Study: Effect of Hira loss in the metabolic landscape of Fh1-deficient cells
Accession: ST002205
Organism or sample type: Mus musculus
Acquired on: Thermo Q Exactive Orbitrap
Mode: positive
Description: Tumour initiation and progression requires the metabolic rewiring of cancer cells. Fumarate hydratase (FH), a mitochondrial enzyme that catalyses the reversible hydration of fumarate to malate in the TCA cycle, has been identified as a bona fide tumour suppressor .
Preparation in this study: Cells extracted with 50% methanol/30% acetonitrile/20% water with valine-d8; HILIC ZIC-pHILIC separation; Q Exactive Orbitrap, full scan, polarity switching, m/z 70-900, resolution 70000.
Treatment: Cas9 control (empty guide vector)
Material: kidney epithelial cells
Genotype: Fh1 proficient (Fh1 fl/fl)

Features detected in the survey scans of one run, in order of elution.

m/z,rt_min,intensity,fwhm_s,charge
316.162,15.33,2.6e5,18,-
88.076,15.35,2.1e6,20,1
279.159,15.35,8.6e5,285,-
346.031,15.35,7.7e5,303,-
706.081,15.35,5.1e5,21,-
706.224,15.37,6.2e5,6,-
828.087,15.37,3.3e5,21,-
705.794,15.37,2.4e5,7,-
428.275,15.39,3.7e5,71,-
148.060,15.46,2.3e5,44,-
124.087,15.50,2.4e6,18,-
200.173,15.52,4.3e5,172,-
253.179,15.52,3.0e5,87,-
288.225,15.54,3.6e5,92,-
190.050,15.54,2.6e5,20,-
344.227,15.56,2.9e5,102,-
276.195,15.58,1.1e6,301,-
374.062,15.58,4.4e5,116,-
300.645,15.58,4.0e5,16,-
706.224,15.58,4.0e5,19,-
617.696,15.58,3.6e5,27,-
621.443,15.58,2.5e5,13,-
621.192,15.58,2.5e5,11,-
212.115,15.60,3.2e5,118,-
831.277,15.60,2.3e5,9,-
618.322,15.62,4.5e5,14,-
136.022,15.64,5.5e5,321,-
177.054,15.66,4.4e5,50,-
172.097,15.66,3.4e5,75,-
212.117,15.66,2.3e5,15,-
618.072,15.68,4.0e5,7,-
88.076,15.70,2.3e6,14,-
90.091,15.70,1.7e6,33,-
212.074,15.70,2.9e5,36,-
621.317,15.70,2.4e5,16,-
353.206,15.72,4.2e5,288,-
709.646,15.72,2.9e5,9,-
114.091,15.74,1.3e6,36,-
143.081,15.76,2.0e6,69,1
241.154,15.76,1.2e6,325,-
143.040,15.76,4.2e5,59,-
164.067,15.76,3.7e5,76,-
167.101,15.76,3.1e5,16,-
244.118,15.76,2.9e5,42,-
155.081,15.76,2.6e5,26,-
169.097,15.76,2.3e5,35,-
360.047,15.78,2.9e5,59,-
202.180,15.78,2.3e5,36,-
261.159,15.80,2.7e5,19,-
88.076,15.82,2.0e6,5,-
705.937,15.84,3.2e5,30,-
123.040,15.84,3.1e5,55,-
621.568,15.84,2.5e5,9,-
96.064,15.85,3.2e5,43,-
710.076,15.87,5.8e5,25,-
98.983,15.87,4.7e5,11,-
617.822,15.87,4.0e5,9,-
141.113,15.89,2.6e5,20,-
621.442,15.91,2.2e5,11,-
709.790,15.93,3.3e5,18,-
275.258,15.93,2.9e5,116,-
291.640,15.93,2.7e5,53,-
709.932,15.95,5.9e5,22,-
190.050,15.95,2.4e5,55,-
236.112,15.95,2.3e5,56,-
388.196,15.95,2.3e5,11,-
710.218,15.97,4.3e5,19,-
828.254,15.97,2.9e5,23,-
828.421,15.97,2.9e5,22,-
83.060,15.99,2.7e6,5,-
130.159,16.01,2.3e5,44,-
212.119,16.05,2.2e5,25,-
88.076,16.07,2.0e6,15,-
74.097,16.07,1.6e6,54,-
257.933,16.07,1.0e6,14,-
828.087,16.07,2.7e5,8,-
212.128,16.07,2.3e5,39,-
124.087,16.09,2.4e6,40,-
710.219,16.15,3.4e5,8,-
79.021,16.17,2.3e6,6,-
372.065,16.17,4.5e5,119,-
137.115,16.17,2.8e5,35,-
348.028,16.19,2.6e5,104,-
337.898,16.21,1.6e6,11,-
305.251,16.21,9.6e5,228,-
122.081,16.21,3.2e5,66,-
358.050,16.21,3.0e5,34,-
342.854,16.21,3.0e5,8,-
332.999,16.23,6.3e5,329,-
354.925,16.23,4.2e5,12,-
139.018,16.23,2.6e5,97,-
212.086,16.24,1.8e6,50,-
126.103,16.26,3.3e5,98,-
218.186,16.32,4.8e5,25,-
158.165,16.32,3.2e5,43,-
262.907,16.34,3.0e5,57,-
709.790,16.34,2.6e5,20,-
83.060,16.36,2.8e6,15,-
144.982,16.36,2.2e6,25,-
125.071,16.36,1.4e6,41,-
